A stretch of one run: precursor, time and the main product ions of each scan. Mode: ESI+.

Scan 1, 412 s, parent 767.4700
81.0712 4
95.0860 5
109.1025 3
176.9945 3
184.0758 10
195.0030 100
196.0091 4
260.2410 3
262.2530 13
570.5334 3
573.4871 5
595.4738 5

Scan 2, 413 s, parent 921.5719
409.2102 12
450.2130 12
482.2384 10
497.2545 100
498.2583 30
522.2356 10
549.2125 14
550.2296 12
555.2548 13
570.2820 20
581.2393 77
582.2442 58
583.2526 25
599.2704 22
600.2663 10
625.2648 28
626.2816 11
642.2670 17
643.2741 34
644.2753 13
903.5826 12
921.5706 19

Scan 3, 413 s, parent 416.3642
150.0676 21
151.0754 100
152.0795 13
164.0832 4
177.0910 6
191.1066 27
192.1100 5
205.1224 4
416.3646 73

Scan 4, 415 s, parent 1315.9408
144.0025 5
191.9896 6
430.1509 6
553.2296 10
636.7637 6
1315.9436 100

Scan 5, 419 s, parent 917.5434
478.2058 3
533.2194 14
534.2282 4
550.2264 3
551.2338 7
561.2130 26
562.2253 12
563.2336 3
575.2721 3
579.2234 100
580.2261 38
581.2410 7
593.2373 13
607.2379 3
609.2475 3
621.2337 44
622.2433 14
638.2375 18
639.2439 74
640.2468 35
641.2552 4
885.5594 4

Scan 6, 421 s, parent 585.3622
84.0821 5
263.2018 4
281.2511 4
295.1750 4
312.1779 6
313.1805 100
314.1839 18
345.1124 4
345.1528 90
346.1560 18
347.1553 6
585.3630 17

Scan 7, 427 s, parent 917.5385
478.2084 4
489.2026 3
533.2275 10
550.2285 4
561.2150 21
562.2267 9
579.2239 100
580.2275 47
581.2433 6
593.2518 9
621.2344 17
622.2477 7
623.2576 4
638.2354 13
639.2443 81
640.2482 29
641.2653 8

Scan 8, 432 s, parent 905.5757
87.0457 3
127.0740 3
192.9650 3
217.1586 3
350.2102 3
493.2354 17
494.2334 8
525.2362 14
549.2593 5
553.2204 93
554.2303 11
567.2600 83
568.2678 36
582.2573 6
583.2335 25
584.2377 6
585.2458 4
595.2664 5
626.2725 58
627.2811 100
628.2833 39
905.5754 71

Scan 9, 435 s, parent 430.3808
136.0893 5
164.0832 43
165.0910 100
166.0945 12
167.0710 5
205.1256 8
311.2942 23
312.3029 5
430.3802 88

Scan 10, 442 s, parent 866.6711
81.0713 1
143.8272 1
170.9555 1
184.0757 3
184.9144 1
211.2712 1
336.6723 1
394.0260 1
500.3310 3
505.8103 1
639.4976 1
641.5237 4
760.5052 1
866.6689 100

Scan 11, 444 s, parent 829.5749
81.0712 7
85.0297 3
86.0979 6
87.0455 3
91.0400 4
93.0710 6
95.0870 10
97.0296 3
107.0866 3
123.1180 2
125.0010 3
127.0406 3
135.1179 2
151.0775 2
184.0735 46
185.0777 3
243.0866 2
519.2924 25
520.3083 7
551.3533 14
552.3669 7
829.5786 100

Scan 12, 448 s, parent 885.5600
475.2205 6
519.2390 13
520.2535 5
533.2569 13
534.2680 4
547.2336 76
548.2375 32
549.2517 5
579.2597 9
580.2753 7
592.2760 4
593.2760 11
594.2895 5
605.2509 4
606.2473 11
607.1645 4
607.2550 100
608.2594 51
609.2661 7
857.5745 6

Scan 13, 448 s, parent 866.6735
86.0976 1
128.0139 1
146.8123 1
184.0750 4
225.1657 1
381.2871 1
500.3323 1
641.5206 5
866.6692 100

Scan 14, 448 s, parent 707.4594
79.0555 5
81.0705 17
85.1027 3
93.0712 4
95.0870 15
107.0868 4
109.1023 9
121.1024 5
123.1176 3
134.9818 100
573.4937 7
574.5031 4
575.5120 4
595.4697 57
596.4744 31
597.4846 23
707.4582 25

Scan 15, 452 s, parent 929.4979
574.1823 71
575.1885 100
576.1913 46
577.1844 15
578.1848 5
591.1857 21
592.1860 15
593.1996 5
619.1780 12
620.1814 9
650.2119 6
651.2062 53
652.2068 26
653.2224 8
792.6128 7
793.6152 8

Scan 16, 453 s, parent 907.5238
441.1930 6
467.1713 4
468.1773 5
469.1864 6
495.1663 31
496.1689 26
497.1702 10
525.2276 11
541.2076 19
542.2109 9
553.2209 79
554.2237 28
569.2030 100
570.2059 51
571.2057 17
597.1976 24
598.1989 11
628.2162 62
629.2229 95
630.2229 50
631.2250 11
907.5337 7

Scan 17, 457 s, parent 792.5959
81.0711 1
86.0977 1
95.0869 1
146.9837 2
184.0735 3
198.9742 3
223.0016 1
335.2628 1
376.3243 1
482.3093 2
483.3217 1
537.3173 1
575.5125 1
630.5588 1
792.5955 100

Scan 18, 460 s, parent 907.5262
184.0758 4
495.1661 15
496.1693 14
497.1787 5
525.2278 11
526.2385 6
541.2054 8
542.2155 4
553.1417 3
553.2210 100
554.2239 42
555.2342 8
569.2030 39
570.2053 22
571.2164 6
597.1961 9
598.2131 7
628.2157 34
629.2264 52
630.2249 29
631.2438 8
907.5244 10

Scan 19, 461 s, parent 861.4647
81.0712 8
95.0866 5
184.0740 3
198.9778 4
200.1673 9
270.9854 20
301.2188 4
329.0279 30
335.2596 4
337.2789 5
375.2570 8
583.2518 36
584.2664 9
605.2365 34
606.2532 8
635.4637 26
636.4815 12
637.4819 28
792.5926 21
793.5981 23
794.6145 10
861.4761 100

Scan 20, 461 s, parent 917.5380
146.9833 9
473.2031 9
474.2049 100
475.2103 50
476.2225 6
487.2179 6
488.2225 7
506.2319 42
507.2433 19
533.2169 49
534.2242 47
535.2336 8
548.2531 6
561.2626 24
562.2637 6
589.2557 23
590.2635 6
607.2666 16
620.2632 42
621.2691 20
900.5576 8
917.5385 56

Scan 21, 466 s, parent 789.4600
86.0970 6
146.9818 6
176.9925 5
184.0734 17
195.0029 3
198.9743 100
199.9776 4
216.9847 6
437.2047 3
789.4639 31

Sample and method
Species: Zea mays
MS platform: Q-Exactive
Run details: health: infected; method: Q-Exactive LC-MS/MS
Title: 3D-Maize I
